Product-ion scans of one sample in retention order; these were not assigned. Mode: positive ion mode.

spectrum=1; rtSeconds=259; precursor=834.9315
Peak,mass/charge,Height (%)
1,300.153,100
2,511.285,73
3,627.324,62
4,229.120,55
5,143.118,53
6,526.765,47
7,318.165,40
8,171.112,38
9,132.104,37
10,189.124,37
11,254.152,37
12,257.122,37
13,626.819,37
14,498.754,36
15,263.104,33
16,696.359,33
17,201.126,32
18,468.221,32
$$$$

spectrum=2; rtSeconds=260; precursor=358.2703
Peak,mass/charge,Height (%)
1,199.179,100
2,245.184,19
3,180.063,18
4,200.181,16
5,199.140,13
6,183.185,13
7,301.139,13
8,237.085,12
9,227.175,11
10,269.104,11
11,340.181,11
12,231.110,11
13,141.074,11
14,246.191,10
15,150.036,10
16,286.017,10
17,148.995,10
18,186.138,10
$$$$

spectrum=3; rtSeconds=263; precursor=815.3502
Peak,mass/charge,Height (%)
1,815.352,100
2,182.081,8
3,550.175,7
4,136.076,6
5,229.149,6
6,333.109,6
7,111.046,6
8,316.188,6
9,397.173,6
10,243.142,6
11,521.484,6
12,353.204,6
13,588.203,6
14,264.110,6
15,521.175,6
16,260.044,5
17,303.181,5
18,254.100,5
$$$$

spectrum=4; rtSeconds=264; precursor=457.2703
Peak,mass/charge,Height (%)
1,455.215,100
2,189.086,31
3,126.056,30
4,229.153,29
5,171.074,23
6,440.191,22
7,439.192,17
8,183.114,15
9,132.100,14
10,268.166,12
11,155.082,12
12,183.150,12
13,453.279,12
14,129.103,12
15,199.180,11
16,154.048,11
17,412.197,11
18,210.113,11
$$$$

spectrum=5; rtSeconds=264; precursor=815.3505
Peak,mass/charge,Height (%)
1,815.353,100
2,141.054,11
3,155.072,11
4,421.164,10
5,407.150,8
6,242.143,8
7,298.171,7
8,289.157,7
9,314.253,7
10,551.209,7
11,752.337,7
12,229.159,7
13,315.177,6
14,644.218,6
15,683.311,6
16,797.334,6
17,288.121,6
18,253.056,6
$$$$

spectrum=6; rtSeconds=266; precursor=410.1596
Peak,mass/charge,Height (%)
1,410.158,100
2,120.080,65
3,229.154,35
4,392.147,29
5,285.101,25
6,132.104,22
7,131.117,17
8,242.148,17
9,272.085,16
10,136.074,15
11,191.116,15
12,244.096,15
13,146.093,15
14,129.104,15
15,230.125,15
16,213.028,15
17,112.104,14
18,215.096,14
$$$$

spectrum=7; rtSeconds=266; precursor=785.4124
Peak,mass/charge,Height (%)
1,785.408,100
2,783.326,39
3,200.141,24
4,638.464,18
5,609.797,18
6,283.126,17
7,475.106,17
8,527.817,17
9,692.771,16
10,456.140,15
11,183.167,15
12,416.216,15
13,570.164,15
14,403.071,15
15,427.716,15
16,612.234,15
17,601.198,15
18,386.241,14
$$$$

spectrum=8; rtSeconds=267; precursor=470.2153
Peak,mass/charge,Height (%)
1,167.069,100
2,209.080,32
3,120.079,16
4,168.075,12
5,200.142,10
6,129.102,7
7,136.074,7
8,168.096,7
9,164.069,7
10,252.133,7
11,135.079,6
12,426.223,6
13,329.153,6
14,331.156,6
15,147.119,6
16,278.142,6
17,121.100,6
18,269.140,6
$$$$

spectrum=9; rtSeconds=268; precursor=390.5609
Peak,mass/charge,Height (%)
1,110.072,100
2,120.082,80
3,129.104,72
4,367.135,46
5,253.091,29
6,159.093,28
7,285.134,27
8,183.151,24
9,257.142,24
10,157.135,21
11,236.068,21
12,235.079,20
13,350.114,20
14,179.079,19
15,194.111,19
16,263.080,17
17,136.071,16
18,144.083,16
$$$$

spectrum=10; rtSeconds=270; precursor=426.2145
Peak,mass/charge,Height (%)
1,426.213,100
2,159.093,24
3,110.076,22
4,210.112,21
5,120.083,20
6,129.105,18
7,260.104,18
8,166.083,16
9,383.272,16
10,249.107,15
11,235.104,14
12,423.214,14
13,171.090,14
14,177.095,13
15,168.103,13
16,277.116,12
17,401.173,12
18,424.213,12
$$$$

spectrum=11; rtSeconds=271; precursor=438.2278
Peak,mass/charge,Height (%)
1,344.172,100
2,120.079,58
3,124.088,51
4,110.072,48
5,123.080,48
6,285.158,36
7,129.102,34
8,343.169,30
9,397.208,29
10,301.154,28
11,253.110,26
12,193.099,23
13,252.145,22
14,244.122,20
15,155.070,20
16,383.201,20
17,345.171,19
18,180.105,19
$$$$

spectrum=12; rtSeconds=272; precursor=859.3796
Peak,mass/charge,Height (%)
1,859.381,100
2,155.069,16
3,159.092,10
4,375.200,9
5,227.098,9
6,354.064,9
7,475.258,9
8,129.101,8
9,857.397,8
10,258.124,8
11,644.763,7
12,107.999,7
13,153.064,7
14,141.055,7
15,619.352,7
16,856.726,7
17,645.379,7
18,701.605,6
$$$$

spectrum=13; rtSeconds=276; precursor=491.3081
Peak,mass/charge,Height (%)
1,468.364,100
2,203.138,87
3,225.169,85
4,383.274,57
5,155.082,50
6,120.083,46
7,197.128,40
8,249.130,40
9,242.197,40
10,284.124,40
11,215.141,37
12,256.129,35
13,229.159,34
14,102.054,34
15,355.281,33
16,469.366,30
17,211.147,29
18,270.194,29
$$$$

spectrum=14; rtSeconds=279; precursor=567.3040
Peak,mass/charge,Height (%)
1,567.302,100
2,564.290,38
3,564.797,37
4,155.073,25
5,229.152,20
6,565.278,15
7,261.129,14
8,437.236,14
9,182.087,13
10,325.180,13
11,210.115,13
12,136.077,12
13,262.110,12
14,133.088,12
15,228.130,12
16,244.090,12
17,393.210,11
18,166.079,11
$$$$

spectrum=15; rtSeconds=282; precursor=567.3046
Peak,mass/charge,Height (%)
1,567.302,100
2,564.286,30
3,564.804,26
4,165.060,25
5,155.076,22
6,171.118,19
7,305.158,18
8,468.249,16
9,468.210,16
10,279.095,15
11,204.137,14
12,164.076,14
13,110.075,14
14,341.210,14
15,533.215,14
16,233.124,13
17,201.120,13
18,565.301,13
$$$$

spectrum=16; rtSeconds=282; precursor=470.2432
Peak,mass/charge,Height (%)
1,470.240,100
2,215.145,38
3,425.222,31
4,468.217,30
5,210.125,29
6,301.133,26
7,279.109,26
8,328.168,25
9,155.085,24
10,229.158,24
11,226.145,24
12,348.161,24
13,120.081,23
14,313.154,23
15,150.053,23
16,244.138,23
17,129.060,22
18,91.058,22
$$$$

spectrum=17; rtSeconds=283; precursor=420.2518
Peak,mass/charge,Height (%)
1,295.167,100
2,420.253,86
3,194.104,68
4,168.103,66
5,249.162,64
6,277.157,39
7,180.104,32
8,374.244,26
9,294.161,25
10,150.093,25
11,108.084,23
12,296.171,21
13,134.099,20
14,126.094,19
15,321.182,19
16,250.166,15
17,195.107,14
18,193.099,14
$$$$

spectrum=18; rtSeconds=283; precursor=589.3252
Peak,mass/charge,Height (%)
1,586.311,100
2,586.807,98
3,155.074,69
4,177.114,64
5,587.306,63
6,133.091,62
7,234.125,54
8,129.105,50
9,136.076,49
10,233.170,46
11,226.123,45
12,197.128,44
13,437.237,42
14,229.148,40
15,243.129,39
16,435.176,39
17,156.076,38
18,349.185,37
$$$$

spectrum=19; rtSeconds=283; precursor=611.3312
Peak,mass/charge,Height (%)
1,611.328,100
2,608.822,30
3,344.177,22
4,244.135,20
5,609.319,20
6,221.133,19
7,608.324,19
8,305.161,18
9,167.089,18
10,166.092,18
11,136.074,17
12,177.115,17
13,215.137,17
14,291.112,16
15,362.211,16
16,417.208,15
17,126.055,14
18,195.081,13
$$$$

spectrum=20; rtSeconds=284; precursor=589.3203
Peak,mass/charge,Height (%)
1,589.319,100
2,586.298,27
3,586.812,24
4,587.311,13
5,155.072,11
6,111.044,10
7,141.063,9
8,225.125,9
9,349.186,9
10,217.108,7
11,243.141,7
12,173.081,7
13,171.118,7
14,263.134,7
15,133.089,6
16,120.084,6
17,393.205,6
18,429.209,6
$$$$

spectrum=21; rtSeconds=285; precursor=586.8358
Peak,mass/charge,Height (%)
1,229.158,100
2,155.068,87
3,133.088,80
4,349.184,63
5,110.071,59
6,393.216,57
7,201.129,54
8,231.101,54
9,481.267,53
10,111.049,50
11,217.107,50
12,109.033,49
13,166.055,48
14,463.168,48
15,173.133,48
16,177.112,45
17,548.258,44
18,141.063,43
$$$$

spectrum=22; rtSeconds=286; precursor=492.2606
Peak,mass/charge,Height (%)
1,492.263,100
2,180.105,35
3,173.130,33
4,215.144,31
5,244.133,31
6,159.113,31
7,215.108,26
8,237.038,25
9,209.094,25
10,233.137,23
11,489.759,23
12,120.082,23
13,201.123,22
14,185.141,22
15,249.153,22
16,439.236,21
17,303.132,20
18,110.072,20
$$$$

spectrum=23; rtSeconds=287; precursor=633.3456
Peak,mass/charge,Height (%)
1,633.343,100
2,630.840,17
3,630.332,15
4,437.242,14
5,481.270,12
6,229.153,9
7,217.114,9
8,244.134,9
9,393.212,9
10,120.088,9
11,631.334,9
12,136.077,9
13,305.161,9
14,521.271,9
15,205.093,8
16,159.096,8
17,617.713,8
18,129.100,8
$$$$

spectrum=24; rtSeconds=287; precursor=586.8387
Peak,mass/charge,Height (%)
1,133.089,100
2,177.112,79
3,155.073,59
4,111.048,59
5,159.093,56
6,125.064,53
7,166.085,46
8,327.200,45
9,175.101,44
10,120.084,41
11,481.276,39
12,186.125,37
13,349.191,36
14,113.063,35
15,185.166,34
16,437.236,34
17,287.149,34
18,243.129,32
$$$$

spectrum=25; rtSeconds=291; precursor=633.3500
Peak,mass/charge,Height (%)
1,633.344,100
2,630.336,19
3,630.835,16
4,631.343,14
5,133.088,9
6,343.166,8
7,177.114,8
8,261.128,6
9,287.149,6
10,229.155,5
11,481.261,5
12,155.071,5
13,305.159,5
14,283.176,5
15,437.234,4
16,181.098,4
17,199.098,4
18,349.182,4
$$$$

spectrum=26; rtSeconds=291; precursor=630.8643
Peak,mass/charge,Height (%)
1,133.087,100
2,155.072,79
3,349.187,74
4,393.212,55
5,226.119,45
6,437.241,44
7,131.074,42
8,177.113,41
9,229.157,40
10,305.157,38
11,261.132,38
12,503.253,37
13,481.262,35
14,608.326,34
15,221.140,33
16,243.146,33
17,173.077,31
18,156.077,31
$$$$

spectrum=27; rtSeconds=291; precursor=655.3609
Peak,mass/charge,Height (%)
1,655.359,100
2,653.348,19
3,133.089,16
4,155.071,15
5,229.155,14
6,437.243,11
7,652.351,10
8,137.062,10
9,303.168,9
10,525.294,9
11,228.135,9
12,652.841,9
13,349.181,9
14,175.090,8
15,215.138,8
16,320.169,8
17,417.188,8
18,187.109,7
$$$$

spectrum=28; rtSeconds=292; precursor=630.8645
Peak,mass/charge,Height (%)
1,217.108,100
2,305.159,99
3,437.243,85
4,133.089,85
5,393.211,85
6,215.138,76
7,481.265,74
8,349.184,69
9,129.105,68
10,525.297,64
11,155.073,57
12,221.135,52
13,243.120,48
14,306.164,43
15,394.222,43
16,482.257,43
17,608.312,42
18,173.082,41
$$$$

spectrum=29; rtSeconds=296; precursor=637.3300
Peak,mass/charge,Height (%)
1,344.175,100
2,637.328,35
3,343.167,35
4,469.260,19
5,345.179,18
6,512.243,14
7,470.263,7
8,513.244,6
9,468.252,3
10,271.146,3
11,346.183,3
12,471.263,2
13,633.841,2
14,634.337,2
15,177.113,2
16,514.253,2
17,279.137,2
18,620.296,1
$$$$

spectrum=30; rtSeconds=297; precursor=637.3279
Peak,mass/charge,Height (%)
1,344.175,100
2,343.167,37
3,637.327,36
4,345.179,21
5,469.259,18
6,512.239,12
7,513.245,7
8,470.262,6
9,271.145,4
10,329.152,3
11,120.083,3
12,346.182,3
13,468.251,2
14,136.078,2
15,126.092,2
16,343.218,2
17,133.088,2
18,285.128,2
$$$$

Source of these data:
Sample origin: Homo sapiens
Mass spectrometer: maXis
Study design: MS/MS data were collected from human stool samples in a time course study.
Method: maXis instrument, MS/MS
Material: stool
Study: Human Stool Study from Human Stool
